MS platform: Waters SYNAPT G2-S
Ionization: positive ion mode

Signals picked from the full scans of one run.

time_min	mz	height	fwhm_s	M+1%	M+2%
4.57	309.203	2.6e3	21	-	-
4.57	689.427	2.4e3	23	-	-
4.57	981.598	2.0e3	15	-	-
4.61	831.570	3.0e3	19	-	-
4.61	636.557	2.9e3	19	-	-
4.61	660.438	2.4e3	13	-	-
4.64	552.484	3.4e3	111	-	-
4.64	421.329	2.9e3	49	-	-
4.64	393.209	2.5e3	132	-	-
4.64	256.263	2.3e3	32	-	-
4.68	614.485	2.4e3	26	-	-
4.68	727.951	2.1e3	10	-	-
4.71	677.475	4.7e3	228	-	-
4.71	447.346	3.1e3	167	-	-
4.71	662.504	2.4e3	17	-	-
4.76	785.486	2.1e3	17	-	-
4.79	543.340	2.4e3	28	-	-
4.79	305.248	2.1e3	19	-	-
4.83	551.408	4.5e3	11	-	-
4.83	501.340	3.2e3	121	-	-
4.83	705.937	3.2e3	25	-	-
4.83	331.215	2.5e3	8	-	-
4.83	420.317	2.4e3	17	-	-
4.83	749.038	2.3e3	28	-	-
4.83	535.332	2.1e3	38	-	-
4.83	453.210	2.1e3	38	-	-
4.83	733.552	1.9e3	12	-	-
4.86	471.287	5.6e3	202	-	-
4.86	1041.634	2.4e3	12	-	-
4.89	607.436	3.7e3	27	-	-
4.89	601.479	3.2e3	87	-	-
4.89	449.360	2.9e3	49	-	-
4.89	657.545	2.5e3	19	-	-
4.93	695.637	1.1e4	115	-	-
4.93	340.352	7.4e3	119	-	-
4.93	671.473	3.0e3	21	-	-
4.93	612.505	2.1e3	14	-	-
4.96	617.455	4.0e3	71	-	-
4.96	366.373	3.8e3	149	-	-
4.96	409.182	2.5e3	100	-	-
4.96	576.472	2.4e3	10	-	-
4.96	778.045	2.3e3	12	-	-
4.96	325.272	2.1e3	27	-	-
5.00	673.480	2.7e3	27	-	-
5.00	587.464	2.4e3	29	-	-
5.03	680.478	3.0e3	30	-	-
5.03	660.439	2.5e3	23	-	-
5.03	701.534	2.3e3	53	-	-
5.03	696.576	2.2e3	51	-	-
5.03	687.517	2.2e3	17	-	-
5.03	351.255	2.1e3	19	-	-
5.07	679.431	3.0e3	56	-	-
5.07	666.467	2.9e3	49	-	-
5.07	521.332	2.6e3	53	-	-
5.07	1053.769	2.5e3	9	-	-
5.07	556.442	2.4e3	19	-	-
5.07	623.888	2.3e3	43	-	-
5.11	906.692	3.0e3	11	-	-
5.15	296.294	2.2e3	34	-	-
5.15	788.473	2.0e3	17	-	-
5.15	193.134	2.0e3	30	-	-
5.18	469.329	9.8e3	171	-	-
5.18	684.576	4.5e3	32	-	-
5.18	601.876	2.2e3	34	-	-
5.18	397.296	2.2e3	25	-	-
5.18	727.951	2.2e3	25	-	-
5.21	815.590	2.9e3	136	-	-
5.21	1057.703	2.4e3	21	-	-
5.21	706.513	2.4e3	23	-	-
5.21	327.252	2.2e3	26	-	-
5.25	529.428	5.5e3	12	-	-
5.25	689.430	3.1e3	21	-	-
5.25	1101.732	2.7e3	30	-	-
5.25	285.242	2.6e3	179	-	-
5.25	857.601	2.5e3	45	-	-
5.25	994.751	2.1e3	36	-	-
5.25	121.029	2.1e3	15	-	-
5.25	920.558	2.1e3	25	-	-
5.28	551.410	7.6e3	14	-	-
5.28	567.384	4.9e3	12	-	-
5.28	692.495	4.7e3	43	-	-
5.28	503.329	2.9e3	76	-	-
5.28	864.527	2.5e3	32	-	-
5.28	715.547	2.5e3	47	-	-
5.28	655.468	2.5e3	16	-	-
5.28	662.504	2.3e3	24	-	-
5.28	679.479	2.2e3	15	-	-
5.28	421.327	2.2e3	17	-	-
5.28	150.112	1.9e3	13	-	-
5.32	686.556	6.0e3	175	48	-
5.32	671.472	3.3e3	27	-	-
5.32	603.527	3.3e3	68	-	-
5.32	524.474	3.0e3	79	-	-
5.32	634.452	3.0e3	49	-	-
5.32	729.594	3.0e3	66	-	-
5.32	1128.682	2.7e3	60	-	-
5.32	165.139	2.6e3	21	-	-
5.32	536.613	2.4e3	81	-	-
5.32	602.522	2.3e3	13	-	-
5.32	390.312	2.2e3	13	-	-
5.32	752.515	2.1e3	21	-	-
5.35	563.465	5.1e3	147	-	-
5.35	355.283	2.9e3	300	-	-
5.35	355.071	2.8e3	36	-	-
5.35	309.204	2.8e3	162	-	-
5.35	906.683	2.7e3	29	-	-
5.39	670.560	5.8e3	136	-	-
5.39	558.416	2.7e3	30	-	-
5.39	367.334	2.7e3	192	-	-
5.39	921.689	2.4e3	15	-	-
5.39	400.253	2.2e3	64	-	-
5.43	513.387	3.0e3	206	-	-
5.43	964.585	1.9e3	17	-	-
5.47	547.386	9.8e3	15	52	-
5.47	585.342	8.9e3	15	34	-
5.47	604.496	7.3e3	10	-	-
5.47	564.413	4.0e3	13	-	-
5.47	706.506	3.8e3	49	-	-
5.47	361.186	3.2e3	9	-	-
5.47	230.165	2.3e3	13	-	-
5.47	623.888	2.3e3	90	-	-
5.50	573.359	3.3e3	190	-	-
5.50	667.414	3.2e3	193	-	-
5.53	685.575	3.5e3	40	-	-
5.53	749.533	2.7e3	19	-	-
5.53	660.435	2.7e3	19	-	-
5.53	1053.770	2.7e3	27	-	-
5.53	1185.850	2.7e3	94	-	-
5.53	556.442	2.0e3	21	-	-
5.57	684.479	2.7e3	24	-	-
5.57	941.706	2.5e3	12	-	-
5.57	676.424	2.4e3	21	-	-
5.60	654.410	2.5e3	79	-	-
5.60	785.489	2.2e3	17	-	-
5.64	485.302	4.3e3	279	-	-
5.64	936.749	2.3e3	34	-	-
5.64	474.863	1.9e3	19	-	-
5.67	471.332	2.4e3	49	-	-
5.67	614.487	2.2e3	23	-	-
5.67	981.596	2.1e3	10	-	-
5.67	449.360	2.0e3	8	-	-
5.71	533.386	3.2e3	60	-	-
5.74	1040.631	3.0e3	179	-	-
5.74	612.555	3.0e3	132	-	-
5.74	776.559	2.5e3	32	-	-
5.74	256.263	2.3e3	64	-	-
5.79	682.633	4.2e3	117	-	-
5.79	547.335	2.8e3	49	-	-
5.79	587.867	2.8e3	77	-	-
5.79	604.354	2.6e3	202	-	-
5.79	614.409	2.5e3	53	-	-
5.79	300.289	2.2e3	13	-	-
5.82	483.371	2.6e3	43	-	-
5.82	965.716	2.5e3	29	-	-
5.82	548.900	2.4e3	58	-	-
5.82	645.901	2.4e3	60	-	-
5.85	714.477	2.6e3	74	-	-
5.85	576.502	2.3e3	38	-	-
5.85	601.480	2.3e3	21	-	-
5.89	672.533	3.4e3	38	-	-
5.89	737.544	3.2e3	119	-	-
5.89	577.425	2.9e3	29	-	-
5.89	365.277	2.4e3	29	-	-
5.89	182.063	2.3e3	81	-	-
5.89	709.495	2.2e3	29	-	-
5.92	664.577	3.7e3	139	-	-
5.92	749.463	2.3e3	68	-	-
5.92	512.415	2.2e3	25	-	-
5.92	150.112	2.0e3	29	-	-
5.92	662.414	2.0e3	27	-	-
5.92	570.913	1.9e3	8	-	-
5.96	675.516	8.5e3	334	-	-
5.96	670.561	7.5e3	235	46	-
5.96	719.528	3.5e3	19	-	-
5.96	778.548	2.4e3	32	-	-
5.99	692.495	4.8e3	147	-	-
5.99	603.439	3.4e3	70	-	-
5.99	733.546	2.5e3	24	-	-
5.99	595.872	2.1e3	36	-	-
5.99	920.557	2.0e3	25	-	-
6.03	749.038	2.7e3	21	-	-
6.03	1013.678	1.9e3	23	-	-
6.06	679.430	3.2e3	85	-	-
6.06	453.211	2.4e3	19	-	-
6.11	165.138	2.9e3	164	-	-
6.11	607.468	2.4e3	23	-	-
6.11	535.333	2.4e3	17	-	-
6.14	691.492	9.7e3	287	-	-
6.14	906.688	3.4e3	92	-	-
6.14	799.558	3.2e3	70	-	-
6.14	548.613	2.7e3	23	-	-
6.14	716.551	2.7e3	27	-	-
6.14	994.750	2.1e3	40	-	-
6.18	814.575	3.9e3	19	-	-
6.18	804.491	2.6e3	45	-	-
6.18	601.875	2.4e3	26	-	-
6.18	336.129	2.1e3	27	-	-
6.21	609.281	3.0e3	130	-	-
6.21	426.218	2.6e3	241	-	-
6.21	647.484	2.5e3	34	-	-
6.21	409.182	2.5e3	56	-	-
6.21	655.471	2.4e3	43	-	-
6.21	677.529	2.4e3	10	-	-
6.21	610.384	2.4e3	17	-	-
6.21	1101.733	2.0e3	16	-	-
6.24	689.428	2.6e3	68	-	-
6.24	684.481	2.3e3	19	-	-
6.24	381.252	2.1e3	32	-	-
6.24	1069.651	2.0e3	23	-	-
6.28	1170.857	3.0e3	43	-	-
6.28	784.491	2.6e3	115	-	-
6.31	719.947	2.1e3	38	-	-
6.31	400.254	2.0e3	38	-	-
6.35	550.595	6.2e3	21	-	-
6.35	1053.771	2.6e3	38	-	-
6.35	778.046	2.5e3	94	-	-
6.35	628.954	2.4e3	36	-	-
6.35	614.409	2.1e3	23	-	-
6.38	841.637	3.6e3	264	-	-
6.38	521.331	3.0e3	19	-	-
6.38	1057.703	2.5e3	38	-	-
6.38	230.165	2.3e3	45	-	-
6.42	749.037	2.5e3	17	-	-
6.42	561.489	2.4e3	51	-	-
6.42	676.422	2.1e3	19	-	-
6.42	524.603	2.0e3	21	-	-
6.46	1172.711	2.3e3	23	-	-
6.50	605.454	1.0e4	104	45	-
6.50	494.566	4.2e3	162	-	-
6.50	617.458	3.5e3	69	-	-
6.50	558.418	2.6e3	40	-	-
6.50	325.272	2.1e3	43	-	-
6.50	421.330	1.9e3	17	-	-
6.50	727.951	1.9e3	17	-	-
6.53	549.487	1.2e4	85	44	-
6.53	589.480	8.1e3	104	48	-
6.53	631.575	4.1e3	21	53	-
6.53	693.498	3.4e3	87	-	-
6.53	632.395	2.6e3	17	-	-
6.53	654.409	2.5e3	30	-	-
6.53	300.290	2.2e3	45	-	-
6.53	749.463	2.2e3	23	-	-
6.53	150.112	1.9e3	23	-	-
6.56	538.519	6.7e3	32	47	-
6.56	560.502	5.5e3	64	-	-
6.56	576.472	3.2e3	56	-	-
6.56	609.593	3.0e3	17	-	-
6.56	383.314	2.1e3	15	-	-
6.60	664.575	3.8e3	200	-	-
6.60	1189.786	3.1e3	43	-	-
6.60	397.295	2.7e3	93	-	-
6.60	842.640	2.6e3	32	-	-
6.60	441.324	2.3e3	68	-	-
6.60	526.887	2.0e3	17	-	-
6.63	701.572	3.3e3	53	-	-
6.63	587.464	2.5e3	70	-	-
6.63	687.557	2.4e3	17	-	-
6.63	322.318	2.3e3	26	-	-
6.67	665.533	4.9e3	119	60	-
6.67	443.304	2.8e3	62	-	-
6.67	628.955	2.7e3	36	-	-
6.67	721.500	2.5e3	38	-	-
6.67	1082.803	2.4e3	17	-	-
6.67	548.613	2.3e3	29	-	-
6.67	1128.682	2.1e3	11	-	-
6.70	740.573	3.2e3	58	-	-
6.70	634.452	2.8e3	34	-	-
6.70	1185.850	2.6e3	62	-	-
6.70	390.312	2.6e3	17	-	-
6.74	672.535	3.7e3	47	-	-
6.74	464.836	2.8e3	268	-	-
6.74	702.537	2.5e3	34	-	-
6.74	1101.730	2.4e3	29	-	-
6.74	509.456	2.4e3	88	-	-
6.74	367.334	2.3e3	15	-	-
6.74	596.510	2.2e3	34	-	-
6.74	577.369	2.1e3	21	-	-
6.78	585.358	6.1e3	9	-	-
6.78	680.480	4.2e3	171	-	-
6.78	799.558	3.1e3	93	-	-
6.78	766.552	3.0e3	29	-	-
6.85	596.402	8.0e3	8	-	-
6.85	676.520	4.2e3	277	-	-
6.85	622.448	2.7e3	19	-	-
6.88	533.386	2.5e3	19	-	-
6.88	250.178	2.5e3	53	-	-
6.92	719.516	3.8e3	19	-	-
6.92	815.589	3.2e3	47	-	-
6.92	1097.796	2.9e3	92	-	-
6.92	569.381	2.4e3	34	-	-
6.92	735.515	2.1e3	10	-	-
6.95	557.347	3.7e3	586	-	-
6.95	381.252	2.4e3	29	-	-
6.95	279.093	2.2e3	53	-	-
6.95	536.613	2.1e3	32	-	-
6.95	601.480	2.0e3	12	-	-
6.99	709.508	2.9e3	19	-	-
6.99	920.558	2.4e3	13	-	-
6.99	965.716	2.3e3	55	-	-
7.02	575.465	2.6e3	10	-	-
7.02	682.633	2.5e3	36	-	-
7.02	547.335	2.5e3	25	-	-
7.02	680.618	2.3e3	56	-	-
7.06	670.471	4.1e3	191	-	-
7.09	1145.761	2.7e3	21	-	-
7.09	864.525	2.3e3	13	-	-
7.09	610.540	2.2e3	21	-	-
7.09	365.277	2.2e3	21	-	-
7.09	638.608	2.2e3	28	-	-
7.14	631.470	7.8e3	202	43	-
7.14	610.578	4.0e3	21	-	-
7.14	576.505	3.9e3	153	-	-
7.14	483.369	3.2e3	47	-	-
7.14	193.133	2.2e3	25	-	-
7.17	615.495	6.4e3	230	49	-
7.17	720.525	3.2e3	51	-	-
7.17	778.044	2.5e3	17	-	-
7.17	749.463	2.3e3	25	-	-
7.20	297.240	2.6e3	177	-	-
7.20	548.900	2.4e3	47	-	-
7.20	338.231	2.3e3	36	-	-
7.24	533.386	2.6e3	21	-	-
7.24	439.342	2.5e3	21	-	-
7.24	666.466	2.4e3	17	-	-
7.27	684.481	3.0e3	32	-	-
7.31	596.597	3.4e3	28	-	-
7.31	672.527	3.0e3	26	-	-
7.31	702.537	3.0e3	66	-	-
7.31	403.361	2.6e3	27	-	-
7.31	230.165	2.5e3	77	-	-
7.31	634.451	2.3e3	10	-	-
7.31	733.556	2.1e3	34	-	-
7.31	296.294	2.0e3	17	-	-
7.34	641.591	5.4e3	152	-	-
7.34	744.582	3.4e3	119	-	-
7.34	369.351	2.8e3	249	-	-
7.34	326.378	2.8e3	168	-	-
7.34	836.590	2.5e3	32	-	-
7.38	679.431	4.9e3	32	-	-
7.38	561.489	3.3e3	26	-	-
7.38	437.235	2.6e3	25	-	-
7.41	656.548	3.3e3	19	-	-
7.41	214.089	3.1e3	330	-	-
7.41	1189.785	2.4e3	23	-	-
7.41	759.522	2.1e3	45	-	-
7.46	640.587	1.1e4	262	-	-
7.46	636.556	5.2e3	79	-	-
7.46	961.803	3.4e3	25	-	-
7.46	337.274	2.6e3	87	-	-
7.46	397.294	2.4e3	53	-	-
7.46	1082.804	2.2e3	27	-	-
7.46	431.241	2.1e3	15	-	-
7.46	182.063	2.0e3	32	-	-
7.49	607.469	5.9e3	139	-	-
7.49	706.510	4.6e3	51	-	-
7.49	977.778	3.3e3	25	-	-
7.49	619.526	2.3e3	36	-	-
7.49	688.521	2.1e3	27	-	-
7.52	632.394	2.4e3	32	-	-
7.52	911.665	2.2e3	17	-	-
7.52	579.862	2.1e3	17	-	-
7.56	558.416	2.5e3	17	-	-
7.56	471.331	2.4e3	24	-	-
7.56	778.046	2.3e3	28	-	-
7.56	1145.758	2.2e3	8	-	-
7.56	687.516	2.2e3	23	-	-
7.59	657.486	1.0e4	226	-	-
7.59	641.511	8.8e3	143	-	-
7.59	701.573	3.2e3	66	-	-
7.59	647.480	3.0e3	19	-	-
7.59	415.274	2.7e3	38	-	-
7.59	1170.856	2.7e3	43	-	-
7.59	622.449	2.4e3	23	-	-
7.59	637.559	2.4e3	10	-	-
7.59	524.604	2.4e3	43	-	-
7.59	390.312	2.4e3	10	-	-
7.59	804.490	2.4e3	29	-	-
7.59	828.517	2.0e3	15	-	-
7.63	565.425	8.3e3	16	-	-
7.63	566.428	5.5e3	30	-	-
7.63	543.444	5.4e3	12	-	-
7.63	581.400	4.1e3	12	-	-
7.63	1112.673	2.4e3	51	-	-
7.63	682.633	2.4e3	47	-	-
7.63	381.252	2.1e3	14	-	-
7.66	656.538	4.7e3	19	-	-
7.66	602.522	4.0e3	283	-	-
7.66	327.289	2.1e3	15	-	-
7.70	658.487	5.4e3	79	-	-
7.70	750.521	3.1e3	60	-	-
7.70	355.071	2.6e3	34	-	-
7.70	601.876	2.2e3	19	-	-
7.73	577.480	4.3e3	318	-	-
7.73	600.519	3.2e3	173	-	-
7.73	1053.770	2.8e3	69	-	-
7.73	561.490	2.6e3	32	-	-
7.73	719.947	2.4e3	36	-	-
7.73	638.608	2.2e3	13	-	-
7.76	642.517	5.7e3	170	-	-
7.76	701.533	4.0e3	243	-	-
